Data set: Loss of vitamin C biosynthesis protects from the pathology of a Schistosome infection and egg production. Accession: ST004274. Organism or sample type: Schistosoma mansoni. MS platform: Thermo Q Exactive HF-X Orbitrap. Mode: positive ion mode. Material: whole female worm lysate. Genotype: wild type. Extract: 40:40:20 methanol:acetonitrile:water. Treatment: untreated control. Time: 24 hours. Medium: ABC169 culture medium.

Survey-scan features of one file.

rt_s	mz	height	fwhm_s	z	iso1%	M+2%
242	118.063	1.2e6	7	-	-	-
242	117.749	1.4e5	10	-	-	-
242	177.013	1.2e5	8	-	-	-
242	98.060	9.8e4	13	-	-	-
243	185.091	2.0e5	19	-	-	-
243	203.138	2.0e5	14	-	-	-
243	96.922	1.2e5	18	-	-	-
244	118.110	2.0e6	6	-	-	-
244	354.283	1.4e5	7	-	-	-
244	698.253	1.2e5	10	-	-	-
245	200.164	2.1e5	16	-	-	-
245	228.268	1.7e5	25	-	-	-
245	110.060	1.6e5	17	-	-	-
245	145.133	1.3e5	15	-	-	-
245	295.102	1.2e5	9	-	-	-
247	123.091	1.2e6	11	-	-	-
247	159.112	2.2e5	62	-	-	-
247	97.039	1.9e5	72	-	-	-
247	107.060	1.3e5	13	-	-	-
247	77.868	1.2e5	34	-	-	-
248	268.103	1.4e6	19	-	-	-
248	136.061	9.0e5	34	-	-	-
248	524.368	7.0e5	7	-	-	-
248	651.795	3.6e5	19	-	-	-
248	119.113	1.9e5	33	-	-	-
248	147.112	1.5e5	18	-	-	-
248	348.325	1.5e5	10	-	-	-
248	502.371	1.5e5	9	-	-	-
248	369.383	1.5e5	42	-	-	-
249	138.091	6.8e5	7	-	-	-
249	225.378	3.8e5	50	-	-	-
249	866.461	2.2e5	7	-	-	-
249	113.071	1.3e5	19	-	-	-
250	79.990	4.1e5	46	-	-	-
250	130.049	3.1e5	29	-	-	-
250	377.144	2.3e5	19	-	-	-
250	323.195	2.1e5	15	-	-	-
251	118.440	1.7e5	32	-	-	-
252	114.091	6.9e5	6	-	-	-
252	199.180	1.6e5	41	-	-	-
252	355.069	1.5e5	53	-	-	-
252	207.112	1.4e5	11	-	-	-
252	235.171	1.1e5	15	-	-	-
254	111.055	2.1e5	25	-	-	-
255	251.196	2.1e6	11	1	13	-
255	126.055	3.7e5	11	-	-	-
255	78.955	2.8e5	13	-	-	-
255	865.459	2.2e5	15	2	141	-
255	114.055	2.1e5	64	-	-	-
255	77.879	1.2e5	14	-	-	-
255	372.099	1.1e5	19	-	-	-
256	118.097	1.2e6	8	-	-	-
256	127.123	9.9e5	10	-	-	-
256	231.144	9.0e5	18	-	-	-
256	233.149	4.3e5	15	-	-	-
256	84.064	3.0e5	31	-	-	-
256	232.154	2.5e5	11	-	-	-
256	295.102	1.5e5	15	-	-	-
256	100.075	1.3e5	21	-	-	-
256	213.159	1.2e5	8	-	-	-
257	118.063	2.5e6	3	-	-	-
257	118.093	1.1e6	6	-	-	-
257	120.093	3.7e5	7	-	-	-
257	120.966	1.8e5	9	-	-	-
258	445.118	6.7e5	13	-	-	-
258	136.048	2.6e5	24	-	-	-
258	152.022	1.4e5	15	-	-	-
258	222.054	1.4e5	7	-	-	-
259	128.953	3.5e5	13	-	-	-
260	248.058	2.1e5	18	-	-	-
262	117.102	2.1e5	25	-	-	-
262	275.118	1.5e5	24	-	-	-
263	160.901	2.8e5	41	-	-	-
263	385.151	1.1e5	10	-	-	-
264	402.178	2.4e5	40	-	-	-
264	430.088	1.0e5	8	-	-	-
265	728.406	2.6e5	16	-	-	-
265	689.401	2.3e5	14	-	-	-
265	257.154	1.2e5	10	-	-	-
265	257.153	1.1e5	7	-	-	-
266	170.128	1.1e6	16	-	-	-
266	104.107	8.3e5	16	-	-	-
266	118.425	5.6e5	15	-	-	-
266	287.206	2.8e5	24	-	-	-
266	199.107	2.7e5	24	-	-	-
266	313.142	2.3e5	14	-	-	-
266	214.090	2.2e5	32	-	-	-
266	120.966	2.2e5	17	-	-	-
266	209.103	1.8e5	21	-	-	-
266	110.060	1.2e5	13	-	-	-
267	115.086	4.0e5	15	-	-	-
268	136.021	1.9e5	8	-	-	-
268	300.472	1.5e5	13	-	-	-
268	279.092	1.4e5	17	-	-	-
268	96.044	1.3e5	14	-	-	-
268	835.600	1.1e5	8	-	-	-
268	185.092	1.1e5	15	-	-	-
270	663.451	1.2e5	13	-	-	-
272	118.079	1.3e6	7	-	-	-
272	207.112	1.4e5	6	-	-	-
273	118.111	2.3e6	7	-	-	-
273	429.087	2.6e5	72	-	-	-
273	463.145	2.2e5	66	-	-	-
273	187.126	1.5e5	22	-	-	-
273	138.055	1.3e5	16	-	-	-
273	87.091	1.2e5	13	-	-	-
274	195.087	2.0e5	24	-	-	-
274	446.119	1.9e5	58	-	-	-
274	447.116	1.8e5	7	-	-	-
274	261.089	1.8e5	7	-	-	-
274	72.081	1.2e5	7	-	-	-
275	111.091	2.6e5	17	-	-	-
275	159.027	2.5e5	23	-	-	-
275	181.094	2.3e5	17	-	-	-
275	162.076	2.2e5	50	-	-	-
276	124.039	3.9e5	29	-	-	-
276	77.867	1.3e5	13	-	-	-
279	119.088	7.0e5	6	-	-	-
279	215.138	2.8e5	9	-	-	-
279	119.066	2.8e5	11	-	-	-
280	118.440	2.0e5	15	-	-	-
281	132.987	7.4e5	13	-	-	-
281	148.961	3.9e5	16	-	-	-
281	74.097	3.6e5	9	-	-	-
281	129.102	2.7e5	10	-	-	-
282	137.045	1.7e6	22	-	-	-
282	120.065	3.8e5	24	-	-	-
282	175.001	2.4e5	19	-	-	-
282	94.929	2.1e5	9	-	-	-
282	136.021	2.0e5	8	-	-	-
282	230.139	1.6e5	16	-	-	-
282	76.039	1.4e5	7	-	-	-
283	219.133	6.7e5	10	-	-	-
283	128.953	4.0e5	23	-	-	-
283	128.107	2.0e5	16	-	-	-
283	154.004	1.3e5	11	-	-	-
284	181.028	1.6e6	15	-	-	-
284	118.098	1.4e6	7	-	-	-
284	113.107	2.7e5	7	-	-	-
284	199.001	2.6e5	17	-	-	-
284	109.076	2.5e5	21	-	-	-
284	313.142	1.4e5	10	-	-	-
286	80.049	2.0e5	84	-	-	-
287	218.138	3.1e5	10	-	-	-
288	146.081	2.8e5	25	-	-	-
288	809.584	2.0e5	8	-	-	-
289	70.065	2.3e5	15	-	-	-
290	782.567	6.7e5	5	-	-	-
290	241.153	6.3e5	15	-	-	-
290	144.927	3.2e5	15	-	-	-
290	221.084	2.4e5	17	-	-	-
290	269.160	2.3e5	9	-	-	-
290	114.055	2.0e5	10	-	-	-
290	187.126	1.4e5	5	-	-	-
291	260.159	4.3e5	6	-	-	-
291	77.845	1.7e5	33	-	-	-
292	181.094	4.1e5	6	-	-	-
292	210.049	3.8e5	16	-	-	-
292	162.075	3.0e5	14	-	-	-
294	257.080	2.0e5	6	-	-	-
295	189.123	6.6e5	14	-	-	-
295	274.123	4.7e5	16	-	-	-
295	283.069	3.1e5	9	-	-	-
295	183.061	2.9e5	23	-	-	-
295	216.054	2.8e5	10	-	-	-
295	122.081	2.7e5	31	-	-	-
297	104.992	8.4e5	18	-	-	-
297	107.966	4.4e5	8	-	-	-
297	102.091	4.0e5	18	-	-	-
297	140.002	3.9e5	19	-	-	-
297	177.134	3.2e5	14	-	-	-
298	149.023	5.4e5	8	-	-	-
298	171.112	4.2e5	30	-	-	-
298	237.087	3.2e5	15	-	-	-
298	226.024	3.0e5	10	-	-	-
299	144.080	7.4e5	17	-	-	-
299	107.049	6.8e5	15	-	-	-
299	140.071	6.1e5	11	-	-	-
299	105.042	2.2e5	10	-	-	-
300	120.056	4.5e5	13	-	-	-
300	275.118	2.9e5	22	-	-	-
303	77.812	2.9e5	18	-	-	-
304	91.054	9.8e5	13	-	-	-
304	166.126	5.3e5	6	-	-	-
305	140.065	6.6e5	10	-	-	-
306	177.142	4.9e5	30	-	-	-
306	237.172	4.0e5	9	-	-	-
308	235.158	1.4e6	11	-	-	-
308	225.380	8.3e5	15	-	-	-
308	462.144	7.4e5	6	-	-	-
309	300.471	6.2e5	18	-	-	-
311	235.169	1.7e6	17	-	-	-
311	220.117	1.1e6	14	-	-	-
313	305.123	8.3e5	13	-	-	-
313	222.054	4.8e5	19	-	-	-
314	204.994	1.4e6	64	-	-	-
314	181.094	4.1e5	11	-	-	-
315	374.225	8.7e5	7	-	-	-
315	206.991	8.6e5	19	-	-	-
315	353.247	5.6e5	17	-	-	-
